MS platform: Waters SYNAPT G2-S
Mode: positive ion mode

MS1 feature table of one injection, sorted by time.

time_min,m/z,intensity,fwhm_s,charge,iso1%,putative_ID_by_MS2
2.21,379.099,3.2e3,30,-,-,
2.21,423.125,3.1e3,30,-,-,
2.21,161.096,2.7e3,33,-,-,
2.30,130.050,2.1e6,14,-,-,
2.30,287.100,1.3e6,14,-,-,C13H16N2O4 [M+Na]+
2.30,265.118,1.3e6,14,-,-,
2.30,248.092,3.7e5,17,-,-,
2.30,136.076,3.1e5,14,-,-,
2.30,129.066,2.7e5,17,-,-,
2.30,247.108,2.2e5,14,-,-,
2.30,147.077,1.4e5,17,-,-,
2.30,219.113,6.3e4,30,-,-,
2.30,220.097,4.8e4,14,-,-,
2.30,267.122,1.9e4,33,-,-,
2.30,202.086,8.8e3,17,-,-,
2.36,118.066,2.6e5,17,-,-,
2.36,105.034,8.0e4,17,-,-,
2.36,145.029,2.4e4,9,-,-,
2.36,340.175,2.3e4,17,-,-,
2.36,123.044,1.8e4,17,-,-,
2.36,243.134,1.8e4,21,-,-,
2.36,425.177,1.2e4,17,-,-,
2.36,353.155,8.8e3,26,-,-,
2.36,226.108,8.4e3,14,-,-,
2.36,165.055,7.2e3,51,-,-,
2.36,309.083,6.9e3,12,-,-,
2.36,274.040,4.3e3,12,-,-,
2.36,301.115,3.0e3,42,-,-,
2.44,130.066,1.1e5,16,1,10,
2.44,177.055,5.0e4,12,-,-,
2.44,225.110,2.0e4,34,-,-,
2.44,281.099,1.6e4,16,-,-,
2.44,326.195,1.0e4,25,-,-,
2.44,342.191,9.1e3,25,-,-,
2.44,149.060,5.9e3,29,-,-,
2.44,229.104,5.8e3,16,-,-,
2.44,423.161,5.4e3,29,-,-,
2.44,139.076,3.2e3,38,-,-,
2.44,322.131,3.1e3,38,-,-,
2.44,280.118,3.1e3,30,-,-,
2.44,165.091,2.9e3,42,-,-,
2.44,351.141,2.9e3,21,-,-,
2.50,283.115,1.5e5,21,-,-,
2.50,302.196,1.2e5,17,1,14,
2.50,162.055,1.1e4,12,-,-,
2.50,316.211,8.8e3,17,-,-,
2.50,397.109,8.0e3,38,1,27,
2.50,391.099,7.3e3,17,-,-,
2.50,304.117,6.8e3,26,-,-,
2.50,309.131,5.6e3,38,-,-,
2.50,441.172,4.9e3,12,-,-,
2.50,107.050,4.1e3,34,-,-,
2.50,189.091,2.8e3,46,-,-,
2.56,239.089,4.7e4,16,-,-,
2.56,269.136,7.0e3,21,-,-,
2.56,263.089,5.0e3,38,-,-,
2.56,367.136,4.8e3,21,-,-,
2.56,381.115,4.7e3,21,-,-,
2.56,285.130,4.7e3,43,-,-,
2.56,276.084,4.5e3,43,-,-,
2.56,251.126,3.3e3,43,-,-,
2.56,268.118,2.8e3,21,-,-,
2.64,130.050,7.6e4,17,-,-,
2.64,328.211,6.1e4,17,1,18,
2.64,266.102,2.7e4,21,-,-,
2.64,164.071,2.4e4,21,-,-,
2.64,369.151,1.1e4,17,-,-,
2.64,373.145,5.1e3,17,-,-,
2.64,439.157,4.3e3,47,-,-,
2.64,346.131,3.8e3,21,-,-,
2.64,371.130,3.7e3,38,-,-,
2.64,235.096,3.1e3,26,-,-,
2.70,374.084,4.2e4,13,-,-,
2.70,260.185,1.6e4,17,-,-,
2.70,297.144,1.5e4,26,-,-,
2.70,387.126,1.4e4,13,-,-,
2.70,193.049,1.4e4,24,-,-,
2.70,451.192,1.4e4,29,-,-,
2.70,211.144,1.3e4,29,-,-,
2.70,383.130,1.2e4,21,1,21,
2.70,223.094,1.0e4,43,-,-,
2.70,176.070,8.8e3,17,-,-,
2.70,211.094,5.7e3,22,-,-,
2.70,207.064,4.8e3,29,-,-,
2.70,357.115,4.6e3,17,-,-,
2.70,119.086,3.7e3,47,-,-,
2.79,237.073,2.5e4,24,-,-,
2.79,109.065,9.6e3,29,-,-,
2.79,190.086,8.1e3,29,-,-,
2.79,183.102,3.0e3,50,-,-,
2.85,332.097,2.8e5,16,-,-,
2.85,287.058,9.7e4,21,-,-,
2.85,344.206,6.0e4,17,1,18,
2.85,191.070,5.9e3,17,-,-,
2.85,304.155,5.8e3,29,-,-,
2.85,153.056,3.8e3,29,-,-,
2.85,163.007,3.8e3,17,-,-,
2.85,239.125,3.3e3,21,-,-,
2.93,279.131,1.5e5,21,-,-,
2.93,305.110,1.0e5,29,-,-,
2.93,137.060,1.6e4,16,-,-,
2.93,240.123,1.4e4,29,-,-,
2.93,129.067,7.6e3,16,-,-,
2.93,359.131,6.4e3,16,-,-,
2.93,653.330,4.9e3,24,-,-,
2.93,471.219,4.4e3,34,-,-,
2.93,111.081,3.0e3,38,-,-,
2.93,133.102,2.9e3,55,-,-,
2.93,281.136,2.8e3,26,-,-,
2.99,399.125,2.5e4,17,1,17,
2.99,208.094,2.2e4,21,-,-,
2.99,207.100,6.8e3,45,-,-,
2.99,227.125,6.7e3,38,-,-,
2.99,265.105,6.6e3,26,-,-,
2.99,316.211,6.3e3,21,-,-,
2.99,197.080,6.1e3,12,-,-,
2.99,307.115,5.2e3,33,-,-,
3.05,312.216,6.1e4,29,-,-,
3.05,239.089,3.8e4,33,-,-,
3.05,163.039,2.8e4,29,-,-,
3.05,193.049,1.5e4,16,-,-,
3.05,209.079,6.4e3,33,-,-,
3.05,123.081,5.5e3,24,-,-,
3.05,467.151,5.3e3,24,-,-,
3.05,463.119,3.7e3,24,-,-,
3.13,330.100,4.4e5,17,-,-,C17H17ClN3O2+
3.13,287.058,1.6e4,26,-,-,
3.13,346.095,1.5e4,21,-,-,
3.13,230.079,1.3e4,17,-,-,
3.13,621.358,1.3e4,13,2,44,
3.13,621.109,1.2e4,13,2,91,
3.13,209.115,8.5e3,26,-,-,
3.13,497.288,7.5e3,13,-,-,
3.13,225.110,7.4e3,17,-,-,
3.13,497.488,6.6e3,13,-,-,
3.13,348.092,5.2e3,29,-,-,
3.13,407.130,3.9e3,41,-,-,
3.13,469.168,3.6e3,21,-,-,
3.13,323.156,2.9e3,22,-,-,
3.19,843.623,2.4e5,17,2,54,
3.19,843.373,2.2e5,17,2,91,
3.19,675.100,1.5e5,17,-,-,
3.19,674.900,1.4e5,17,-,-,
3.19,675.300,1.2e5,17,-,-,
3.19,843.122,1.2e5,17,-,-,
3.19,272.185,1.2e5,22,-,-,
3.19,675.500,8.0e4,17,-,-,
3.19,674.699,7.5e4,17,1,60,
3.19,191.070,6.5e4,17,-,-,
3.19,291.131,3.8e4,17,-,-,
3.19,330.227,2.2e4,17,-,-,
3.19,269.149,1.6e4,17,-,-,
3.19,235.058,9.7e3,17,-,-,
3.19,463.156,8.8e3,29,-,-,
3.19,346.222,8.4e3,26,-,-,
3.19,311.146,7.6e3,21,-,-,
3.19,163.075,7.4e3,17,-,-,
3.19,177.055,6.7e3,24,-,-,
3.19,247.132,3.2e3,26,-,-,
3.19,252.124,2.9e3,21,-,-,
3.27,698.105,6.9e4,13,-,-,
3.27,697.904,5.9e4,13,-,-,
3.27,698.305,5.7e4,13,-,-,
3.27,698.505,3.8e4,13,-,-,
3.27,698.705,2.3e4,13,-,-,
3.27,483.146,2.3e4,26,-,-,
3.27,267.121,1.4e4,17,1,18,
3.27,387.161,1.1e4,17,-,-,
3.27,188.071,6.6e3,21,-,-,
3.27,130.066,6.6e3,17,-,-,
3.27,253.104,3.4e3,26,-,-,
3.33,385.146,2.9e4,17,1,17,
3.33,473.198,1.0e4,24,-,-,
3.33,287.146,5.7e3,17,-,-,
3.42,269.135,6.8e3,21,-,-,
3.42,135.044,4.1e3,24,-,-,
3.42,259.096,2.8e3,38,-,-,
3.48,410.056,2.0e5,12,-,-,C17H17ClN3O5S+
3.48,330.100,7.2e4,17,-,-,C17H17ClN3O2+
3.48,221.078,5.7e4,12,-,-,
3.48,284.185,3.2e4,29,1,15,
3.48,181.086,3.1e4,33,-,-,
3.48,332.242,2.5e4,25,-,-,
3.48,135.081,1.9e4,17,-,-,
3.48,462.232,1.7e4,21,1,23,
3.48,163.075,6.1e3,21,-,-,
3.48,316.211,5.2e3,17,-,-,
3.48,209.079,5.0e3,17,-,-,
3.48,117.070,3.5e3,17,-,-,
3.54,304.157,1.8e4,24,-,-,
3.54,330.136,1.3e4,21,-,-,
3.54,191.107,4.2e3,16,-,-,
3.54,447.195,2.7e3,29,-,-,
3.62,115.055,2.0e4,20,-,-,
3.62,358.222,1.5e4,22,-,-,
3.62,302.196,1.3e4,13,-,-,
3.62,118.066,1.3e4,17,-,-,
3.68,483.145,4.6e4,17,1,19,
3.68,267.120,1.6e4,17,-,-,
3.68,205.085,8.3e3,17,-,-,
